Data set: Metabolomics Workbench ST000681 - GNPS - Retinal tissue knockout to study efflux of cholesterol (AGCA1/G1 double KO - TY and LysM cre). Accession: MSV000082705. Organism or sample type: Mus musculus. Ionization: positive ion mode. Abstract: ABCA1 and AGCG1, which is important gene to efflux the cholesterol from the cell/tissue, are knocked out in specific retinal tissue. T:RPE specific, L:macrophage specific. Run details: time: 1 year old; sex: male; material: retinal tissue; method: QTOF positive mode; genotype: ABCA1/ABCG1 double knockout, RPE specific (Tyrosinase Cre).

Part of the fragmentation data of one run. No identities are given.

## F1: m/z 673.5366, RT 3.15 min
203.144[24] / 219.176[609] / 315.226[16] / 329.242[1000] / 367.283[201] / 389.264[52] / 524.318[13] / 580.375[58] / 582.250[28] / 597.346[11] / 597.400[500] / 621.322[31] / 631.513[22] / 638.303[24] / 638.327[32] / 638.360[21] / 638.429[243] / 638.479[14] / 673.534[652]

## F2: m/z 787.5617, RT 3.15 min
327.220[19] / 367.283[1000] / 383.246[15] / 401.262[12] / 443.268[178] / 597.393[10] / 635.495[13] / 651.540[22] / 653.497[16] / 673.529[17] / 711.572[125] / 727.539[91] / 787.562[233]

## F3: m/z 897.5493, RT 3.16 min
309.209[13] / 327.221[126] / 329.242[11] / 345.234[72] / 366.115[11] / 367.283[1000] / 383.244[78] / 401.250[24] / 401.271[24] / 443.268[754] / 461.274[15] / 553.255[518] / 635.487[56] / 651.540[35] / 653.509[101] / 667.498[15] / 667.539[19] / 673.534[54] / 711.451[11] / 711.575[189] / 727.539[290] / 770.351[16] / 787.378[16] / 787.420[21] / 787.478[17] / 787.560[694] / 837.443[11] / 897.555[104]

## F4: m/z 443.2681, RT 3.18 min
149.023[107] / 167.034[21] / 171.006[12] / 279.158[26] / 301.142[63] / 309.212[64] / 323.226[96] / 327.219[216] / 327.292[11] / 329.294[39] / 341.236[403] / 345.233[78] / 347.306[20] / 350.305[18] / 351.309[147] / 359.247[114] / 364.262[10] / 383.249[134] / 383.289[16] / 391.287[109] / 401.256[43] / 401.284[13] / 413.190[14] / 413.267[1000] / 413.324[67] / 413.453[16] / 426.325[23] / 443.264[486]

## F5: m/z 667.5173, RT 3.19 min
309.211[41] / 323.225[25] / 327.221[156] / 341.237[115] / 345.230[54] / 359.246[30] / 383.246[39] / 384.190[11] / 401.256[9] / 602.358[486] / 607.500[140] / 618.331[915] / 667.520[1000]

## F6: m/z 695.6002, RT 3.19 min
59.063[16] / 309.213[18] / 323.226[15] / 327.222[256] / 341.236[152] / 345.232[106] / 350.305[17] / 351.308[568] / 359.248[40] / 383.244[46] / 401.260[11] / 580.540[60] / 602.357[243] / 607.499[126] / 618.330[465] / 667.519[1000] / 695.601[190]

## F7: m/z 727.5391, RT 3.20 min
309.208[20] / 327.221[50] / 341.236[19] / 345.229[19] / 383.248[43] / 443.268[143] / 607.495[38] / 667.518[725] / 719.562[1000] / 727.537[79]

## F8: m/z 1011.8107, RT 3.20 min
327.220[70] / 341.235[22] / 345.232[28] / 383.248[39] / 401.261[15] / 443.268[97] / 607.497[23] / 635.495[13] / 653.503[13] / 667.518[1000] / 685.532[12] / 719.562[277] / 727.539[121] / 1011.811[790]

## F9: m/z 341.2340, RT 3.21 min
59.065[384] / 65.039[42] / 118.951[56] / 131.074[118] / 152.061[111] / 167.081[133] / 228.087[117] / 281.280[43] / 323.221[185] / 323.245[46] / 341.233[1000]

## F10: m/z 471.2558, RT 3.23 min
59.063[11] / 253.254[9] / 328.292[12] / 341.238[21] / 342.240[38] / 359.253[12] / 360.252[13] / 369.289[142] / 381.232[9] / 381.298[111] / 384.262[8] / 406.233[19] / 431.263[38] / 449.271[54] / 454.300[6] / 454.400[6] / 466.303[53] / 466.333[13] / 466.354[14] / 466.386[14] / 469.751[9] / 471.256[1000]

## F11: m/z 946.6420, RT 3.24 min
367.282[38] / 471.255[99] / 545.382[506] / 602.356[1000] / 946.649[115]

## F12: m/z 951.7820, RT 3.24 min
367.281[31] / 471.258[28] / 545.383[170] / 602.357[1000] / 607.491[11] / 667.517[122] / 891.774[16] / 946.649[118] / 951.779[49]

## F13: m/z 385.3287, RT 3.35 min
59.052[22] / 59.063[59] / 60.056[37] / 88.113[27] / 102.134[26] / 129.058[20] / 219.060[31] / 279.091[58] / 279.107[38] / 284.294[54] / 292.983[19] / 301.141[1000] / 317.114[137] / 317.192[57] / 331.327[17] / 349.215[25] / 349.272[34] / 349.291[35] / 366.124[33] / 366.168[27] / 366.199[30] / 366.225[31] / 366.261[587] / 366.321[23] / 366.345[70] / 368.272[168] / 368.353[18] / 385.331[536]

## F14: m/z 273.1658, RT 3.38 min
59.062[58] / 59.071[16] / 119.084[11] / 128.093[12] / 128.956[23] / 156.059[13] / 172.103[17] / 179.104[152] / 191.179[14] / 197.106[19] / 200.100[15] / 214.145[35] / 218.105[53] / 220.126[15] / 235.170[1000] / 235.231[16] / 255.171[16] / 255.209[55] / 256.103[17] / 256.202[11] / 256.271[42] / 273.166[916]

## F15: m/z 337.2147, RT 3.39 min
59.063[1000] / 179.110[17] / 235.170[128] / 273.168[192] / 337.213[75]

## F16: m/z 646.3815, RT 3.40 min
164.007[18] / 210.050[45] / 219.175[48] / 235.171[56] / 270.178[15] / 273.165[68] / 279.094[26] / 313.214[19] / 320.307[15] / 331.202[14] / 337.128[30] / 337.215[133] / 337.327[16] / 351.232[21] / 379.221[16] / 379.237[21] / 379.327[56] / 382.175[55] / 396.185[25] / 396.203[45] / 396.260[209] / 396.302[87] / 396.352[76] / 396.381[14] / 428.210[21] / 428.232[14] / 611.457[16] / 646.385[1000]

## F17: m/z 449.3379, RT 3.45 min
59.064[1000] / 301.141[38] / 385.337[20] / 391.282[27] / 403.353[16] / 403.362[15] / 413.266[634] / 425.279[11] / 425.325[271] / 429.245[143] / 429.308[19] / 429.368[19] / 449.337[364]

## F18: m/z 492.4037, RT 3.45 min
102.129[363] / 301.140[55] / 307.115[38] / 363.177[80] / 380.329[12] / 385.326[34] / 385.345[17] / 391.292[85] / 403.344[15] / 408.338[12] / 411.945[12] / 413.269[1000] / 413.320[31] / 418.228[13] / 419.230[40] / 425.330[413] / 429.246[270] / 429.321[52] / 447.910[13] / 449.190[36] / 449.336[937] / 449.403[16] / 475.304[71] / 492.406[107]

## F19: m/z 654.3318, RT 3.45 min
165.032[10] / 251.044[15] / 301.141[24] / 307.116[14] / 337.023[13] / 353.188[26] / 363.170[37] / 385.325[23] / 385.338[12] / 391.287[24] / 393.081[17] / 413.264[391] / 419.238[23] / 425.326[147] / 429.242[85] / 429.310[16] / 429.376[19] / 449.341[348] / 475.301[34] / 475.320[17] / 492.388[32] / 492.414[27] / 525.172[30] / 581.247[145] / 637.318[1000] / 654.333[261]

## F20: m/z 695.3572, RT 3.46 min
59.064[29] / 353.192[34] / 393.091[18] / 413.266[141] / 419.231[19] / 425.328[66] / 429.231[15] / 429.252[19] / 449.335[127] / 475.307[19] / 492.319[13] / 492.397[22] / 492.421[13] / 525.185[43] / 580.543[54] / 581.242[120] / 635.291[10] / 637.311[1000] / 654.299[20] / 654.341[129] / 654.474[14]

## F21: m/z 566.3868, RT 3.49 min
119.086[1000] / 133.065[68] / 149.024[86] / 177.108[61] / 249.203[33] / 279.186[37] / 313.276[47] / 327.202[268] / 415.273[103] / 415.311[40] / 429.272[39] / 455.340[95] / 463.386[64] / 477.433[32] / 490.217[69] / 490.271[71] / 490.316[45] / 490.388[168] / 495.297[54] / 495.400[107] / 510.184[34] / 512.252[42] / 512.289[66] / 512.350[309] / 512.410[548] / 512.459[42] / 549.356[933] / 566.386[625]

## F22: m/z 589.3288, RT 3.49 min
59.063[321] / 119.087[15] / 223.048[7] / 279.195[11] / 311.249[7] / 311.294[6] / 327.202[24] / 415.276[18] / 429.271[12] / 490.288[6] / 490.375[13] / 490.401[13] / 494.384[12] / 512.269[9] / 512.297[8] / 512.344[35] / 512.378[14] / 512.424[60] / 512.459[7] / 531.266[7] / 549.357[235] / 566.253[28] / 566.386[130] / 566.463[16] / 566.481[6] / 566.516[9] / 587.475[12] / 589.326[1000]

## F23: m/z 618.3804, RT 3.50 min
88.114[60] / 327.196[11] / 415.282[20] / 490.385[11] / 512.356[15] / 512.417[30] / 549.356[101] / 566.382[49] / 566.479[18] / 589.238[13] / 589.327[1000] / 589.432[18] / 589.477[12] / 618.379[201]

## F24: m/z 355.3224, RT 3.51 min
57.072[83] / 57.080[198] / 59.062[538] / 84.081[160] / 133.073[202] / 133.105[227] / 152.120[54] / 175.137[579] / 221.133[260] / 221.190[195] / 309.231[1000] / 336.318[481] / 337.194[402] / 337.227[884]

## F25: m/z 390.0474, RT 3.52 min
149.022[28] / 157.102[36] / 175.144[35] / 279.083[22] / 279.094[46] / 301.141[381] / 337.237[29] / 354.248[53] / 355.118[25] / 355.198[63] / 355.217[38] / 355.251[66] / 355.295[25] / 355.309[42] / 359.252[22] / 365.333[56] / 365.356[39] / 366.142[78] / 366.207[50] / 366.227[25] / 366.261[229] / 366.332[42] / 366.352[25] / 373.317[56] / 383.197[80] / 383.235[43] / 383.256[56] / 383.334[1000]

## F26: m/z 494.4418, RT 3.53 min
167.997[29] / 233.178[39] / 301.140[90] / 311.297[27] / 337.215[26] / 354.331[32] / 366.265[47] / 383.321[113] / 383.337[161] / 391.337[110] / 407.263[51] / 415.202[73] / 415.220[65] / 419.378[37] / 425.311[35] / 425.331[52] / 425.364[35] / 432.264[47] / 436.347[82] / 436.412[29] / 442.290[24] / 442.340[74] / 476.231[25] / 478.241[31] / 478.297[25] / 478.390[1000] / 478.438[34] / 494.444[99]

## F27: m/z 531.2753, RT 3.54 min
119.086[1000] / 133.065[276] / 171.028[51] / 243.100[40] / 301.141[44] / 307.118[68] / 383.329[159] / 383.353[62] / 391.340[131] / 397.213[43] / 411.177[58] / 413.266[49] / 415.211[52] / 425.313[38] / 436.337[58] / 436.415[45] / 442.337[49] / 442.383[39] / 478.392[708] / 479.397[36] / 494.246[34] / 494.450[109] / 497.375[55] / 514.273[61] / 514.333[33] / 514.395[67] / 514.423[116] / 531.273[703]

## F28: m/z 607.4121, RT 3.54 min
119.087[63] / 133.064[116] / 217.109[49] / 235.143[48] / 243.100[35] / 263.127[50] / 301.143[52] / 307.116[35] / 383.325[94] / 383.345[60] / 391.342[78] / 397.199[100] / 411.182[62] / 413.268[45] / 415.213[51] / 425.329[38] / 436.358[35] / 442.354[62] / 478.392[477] / 479.365[35] / 494.384[51] / 494.437[64] / 514.296[43] / 514.406[128] / 531.274[1000] / 531.383[35] / 531.411[45] / 607.404[198]

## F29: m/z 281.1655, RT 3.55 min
65.039[17] / 121.030[53] / 122.031[30] / 123.033[45] / 127.089[13] / 149.023[636] / 150.026[821] / 150.069[10] / 151.029[1000] / 154.097[10] / 155.083[28] / 175.150[14] / 196.144[29] / 197.092[27] / 197.105[12] / 197.123[19] / 197.138[27] / 205.082[23] / 205.090[18] / 206.088[82] / 207.093[146] / 221.137[34] / 221.166[14] / 238.101[16] / 238.153[66] / 281.165[102]

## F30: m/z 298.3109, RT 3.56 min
57.073[8] / 58.030[7] / 102.090[8] / 116.109[11] / 122.034[7] / 123.036[7] / 149.023[115] / 150.027[162] / 151.028[201] / 206.090[10] / 207.093[20] / 238.148[5] / 274.991[7] / 281.105[6] / 281.166[36] / 281.205[10] / 298.311[1000]

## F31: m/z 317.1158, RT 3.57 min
142.125[28] / 149.139[19] / 163.151[23] / 173.083[10] / 219.211[12] / 237.114[12] / 250.172[13] / 274.977[13] / 275.279[40] / 291.283[10] / 292.990[17] / 293.166[26] / 293.183[49] / 293.202[35] / 293.282[17] / 298.312[526] / 301.142[1000] / 309.175[17] / 309.223[19] / 309.238[21] / 309.273[24] / 310.140[14] / 310.176[28] / 310.210[21] / 310.225[42] / 310.315[337] / 310.356[11] / 317.117[133]

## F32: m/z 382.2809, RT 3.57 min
59.052[78] / 87.044[49] / 103.129[44] / 115.074[69] / 150.125[48] / 173.115[38] / 231.157[52] / 275.276[48] / 293.191[163] / 293.280[33] / 298.311[385] / 301.143[1000] / 301.173[63] / 309.279[81] / 310.233[68] / 310.312[314] / 310.345[49] / 317.104[60] / 317.126[165] / 335.127[304] / 335.143[67] / 335.308[44] / 337.210[353] / 337.260[116] / 337.308[143] / 337.341[40] / 355.259[37] / 365.258[42]

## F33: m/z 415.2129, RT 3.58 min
119.086[265] / 135.083[44] / 203.125[28] / 275.278[43] / 279.096[50] / 292.980[44] / 293.175[44] / 293.205[30] / 298.316[266] / 301.143[636] / 302.134[30] / 310.312[258] / 317.120[68] / 335.127[258] / 335.293[39] / 337.093[47] / 337.130[32] / 337.203[55] / 337.220[144] / 337.243[31] / 337.310[55] / 337.353[59] / 347.239[32] / 365.246[58] / 382.234[97] / 382.303[1000] / 398.355[34] / 415.215[88]

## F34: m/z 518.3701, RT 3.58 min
135.118[36] / 159.066[354] / 293.192[83] / 298.314[203] / 301.142[461] / 310.311[105] / 317.113[74] / 335.125[238] / 335.224[72] / 335.315[64] / 337.219[147] / 337.304[48] / 340.219[32] / 347.249[49] / 365.214[42] / 365.246[42] / 365.342[50] / 369.227[34] / 381.295[138] / 381.315[49] / 382.253[42] / 382.302[1000] / 415.220[150] / 415.270[574] / 415.327[36] / 415.361[36] / 441.323[64] / 501.346[69]

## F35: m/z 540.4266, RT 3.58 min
133.064[145] / 149.096[74] / 159.067[248] / 165.092[296] / 191.107[625] / 207.101[87] / 209.118[77] / 211.096[132] / 235.098[200] / 253.108[517] / 271.119[385] / 298.311[104] / 301.142[329] / 310.309[107] / 335.127[152] / 337.221[83] / 381.305[313] / 382.255[59] / 382.303[671] / 415.208[57] / 415.275[658] / 441.323[78] / 480.267[67] / 518.349[63] / 518.372[124] / 518.392[83] / 523.396[634] / 540.428[1000]

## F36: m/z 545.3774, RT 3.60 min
59.063[46] / 133.103[11] / 135.077[12] / 171.121[14] / 239.238[85] / 320.316[13] / 365.102[21] / 365.112[10] / 365.137[62] / 365.220[46] / 365.252[19] / 365.268[72] / 365.341[998] / 366.348[13] / 383.353[1000] / 384.348[26] / 398.296[11] / 401.190[40] / 401.207[44] / 401.228[23] / 401.252[45] / 401.276[26] / 401.312[15] / 401.347[161] / 401.378[39]

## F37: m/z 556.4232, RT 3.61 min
59.063[28] / 119.088[41] / 133.064[38] / 133.086[59] / 177.092[303] / 223.101[31] / 225.115[38] / 251.094[93] / 269.104[57] / 365.137[38] / 365.294[66] / 365.342[527] / 371.223[162] / 383.352[481] / 401.178[27] / 401.199[33] / 401.219[32] / 401.351[94] / 405.205[30] / 405.220[27] / 521.368[32] / 521.399[55] / 539.286[41] / 539.404[68] / 545.255[43] / 545.326[247] / 545.386[1000] / 545.469[57]

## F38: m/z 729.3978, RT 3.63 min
59.064[65] / 253.264[8] / 339.291[8] / 365.341[20] / 371.226[19] / 383.355[32] / 397.297[10] / 407.262[9] / 413.271[17] / 414.269[14] / 415.271[9] / 415.296[8] / 416.285[12] / 521.384[8] / 539.265[7] / 545.317[10] / 545.385[57] / 556.308[12] / 556.357[17] / 556.395[15] / 556.436[110] / 579.537[570] / 635.327[7] / 694.320[42] / 694.368[188] / 694.466[29] / 694.538[135] / 729.397[1000]

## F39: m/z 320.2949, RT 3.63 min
84.079[28] / 303.300[263] / 320.292[1000]

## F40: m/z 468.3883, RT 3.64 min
59.065[28] / 101.056[32] / 133.081[38] / 133.091[27] / 147.068[70] / 165.090[54] / 171.143[41] / 181.026[219] / 203.127[30] / 241.186[33] / 259.189[118] / 283.162[26] / 283.181[92] / 320.292[374] / 354.352[49] / 357.286[49] / 371.169[30] / 371.189[71] / 371.211[30] / 371.241[136] / 371.310[126] / 447.286[1000] / 464.304[51] / 464.323[229] / 464.361[39] / 464.381[112] / 464.411[113] / 468.394[146]

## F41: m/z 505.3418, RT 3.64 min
59.063[538] / 133.089[102] / 137.138[56] / 177.113[46] / 181.025[248] / 283.177[149] / 302.205[60] / 312.336[49] / 320.297[497] / 354.339[104] / 371.191[80] / 371.245[60] / 371.325[277] / 404.282[69] / 404.300[55] / 423.346[57] / 447.251[44] / 447.288[1000] / 451.360[110] / 451.412[88] / 464.313[232] / 464.330[51] / 464.341[145] / 464.382[156] / 468.285[322] / 468.352[89] / 468.390[510] / 505.342[571]

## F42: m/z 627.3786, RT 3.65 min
59.064[260] / 181.026[149] / 237.115[83] / 283.177[186] / 301.134[185] / 320.263[62] / 320.298[287] / 354.330[104] / 361.319[52] / 371.197[77] / 371.312[146] / 403.298[55] / 423.348[42] / 429.250[43] / 447.292[961] / 451.347[76] / 464.319[453] / 464.366[240] / 464.399[116] / 468.306[116] / 468.336[176] / 468.394[253] / 468.417[98] / 505.259[65] / 505.337[1000] / 505.387[391] / 505.470[46] / 610.466[61]

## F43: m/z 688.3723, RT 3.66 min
149.023[10] / 329.101[20] / 391.285[14] / 392.295[11] / 409.067[21] / 431.225[14] / 485.096[10] / 541.160[111] / 549.275[10] / 551.285[23] / 597.219[311] / 653.283[1000] / 653.373[14] / 670.312[196] / 671.343[29] / 688.374[45]

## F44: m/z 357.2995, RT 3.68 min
55.056[14] / 59.067[69] / 120.093[14] / 133.068[22] / 135.115[36] / 149.024[65] / 169.074[16] / 175.131[25] / 183.153[25] / 217.098[28] / 221.119[37] / 233.179[19] / 236.179[29] / 255.026[20] / 256.262[128] / 279.078[10] / 295.216[32] / 298.323[32] / 312.327[1000] / 312.375[11] / 335.276[34] / 352.232[152] / 352.251[35] / 352.268[45] / 352.320[12] / 352.355[117]

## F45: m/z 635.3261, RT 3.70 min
149.023[325] / 163.110[57] / 167.032[29] / 209.090[17] / 219.172[60] / 271.205[18] / 279.120[19] / 279.155[33] / 297.130[24] / 345.169[45] / 355.256[39] / 381.288[26] / 391.287[320] / 397.286[31] / 401.219[32] / 401.241[20] / 408.350[19] / 431.419[16] / 457.291[106] / 457.326[12] / 457.342[15] / 467.139[44] / 467.314[22] / 484.325[24] / 484.351[77] / 523.213[97] / 579.264[198] / 635.321[1000]

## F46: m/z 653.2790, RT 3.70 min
149.024[101] / 163.112[57] / 219.176[81] / 223.048[23] / 271.212[27] / 279.120[27] / 279.165[47] / 391.284[156] / 397.291[29] / 401.227[35] / 457.280[67] / 457.303[28] / 457.342[29] / 467.139[80] / 484.281[25] / 484.348[31] / 484.368[25] / 523.201[154] / 541.160[30] / 579.264[239] / 580.266[46] / 597.222[75] / 635.323[1000] / 635.390[56] / 635.448[40] / 635.472[35] / 636.333[207] / 653.285[433]

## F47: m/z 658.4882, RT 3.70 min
149.024[42] / 177.090[180] / 219.172[57] / 329.097[37] / 361.092[34] / 391.284[157] / 401.223[64] / 409.069[35] / 457.283[40] / 459.264[55] / 467.139[103] / 484.353[49] / 523.190[75] / 523.216[115] / 524.209[66] / 541.165[67] / 579.265[238] / 580.260[66] / 597.217[178] / 635.327[1000] / 635.400[40] / 635.435[86] / 636.332[374] / 653.278[558] / 653.322[36] / 653.358[63] / 653.492[72] / 658.489[356]

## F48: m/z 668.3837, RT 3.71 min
177.091[236] / 219.173[44] / 345.160[37] / 353.184[57] / 361.094[54] / 391.289[157] / 457.364[64] / 467.145[41] / 523.196[115] / 524.202[110] / 541.159[59] / 579.262[140] / 580.259[84] / 580.287[52] / 595.276[89] / 595.319[46] / 597.212[136] / 635.329[954] / 635.431[39] / 635.470[41] / 636.331[397] / 651.360[1000] / 653.278[585] / 653.354[76] / 653.430[48] / 658.306[388] / 658.489[580] / 668.382[227]

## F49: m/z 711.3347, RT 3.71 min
59.062[118] / 177.090[74] / 353.191[85] / 391.281[34] / 401.214[36] / 457.289[30] / 457.346[42] / 467.135[67] / 523.206[87] / 541.159[33] / 579.268[170] / 595.294[107] / 597.226[120] / 635.331[474] / 635.426[76] / 636.328[232] / 651.360[1000] / 653.284[273] / 653.356[38] / 653.531[51] / 658.314[245] / 658.440[33] / 658.491[274] / 668.347[40] / 668.380[120] / 668.418[51] / 668.446[46] / 668.528[55]

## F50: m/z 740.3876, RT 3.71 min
88.113[79] / 177.096[60] / 353.187[55] / 391.280[43] / 413.286[52] / 467.136[36] / 523.177[43] / 523.217[38] / 541.168[37] / 579.249[47] / 579.271[76] / 580.255[41] / 595.302[152] / 597.224[62] / 635.330[472] / 636.322[44] / 636.350[72] / 651.359[1000] / 653.279[258] / 658.300[40] / 658.324[165] / 658.490[236] / 658.524[61] / 668.376[161] / 668.420[63] / 711.340[719] / 711.515[40] / 740.382[146]

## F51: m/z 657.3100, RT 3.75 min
59.063[18] / 219.174[29] / 223.048[15] / 241.204[13] / 262.115[15] / 267.125[14] / 271.211[16] / 301.139[15] / 355.291[17] / 360.293[63] / 361.096[19] / 390.257[22] / 390.277[17] / 413.265[16] / 467.138[47] / 523.200[115] / 579.266[207] / 635.326[1000] / 640.322[23] / 640.481[13] / 652.244[13] / 652.360[216] / 652.428[68] / 652.473[38] / 652.504[18] / 652.533[31] / 655.236[16] / 657.308[496]
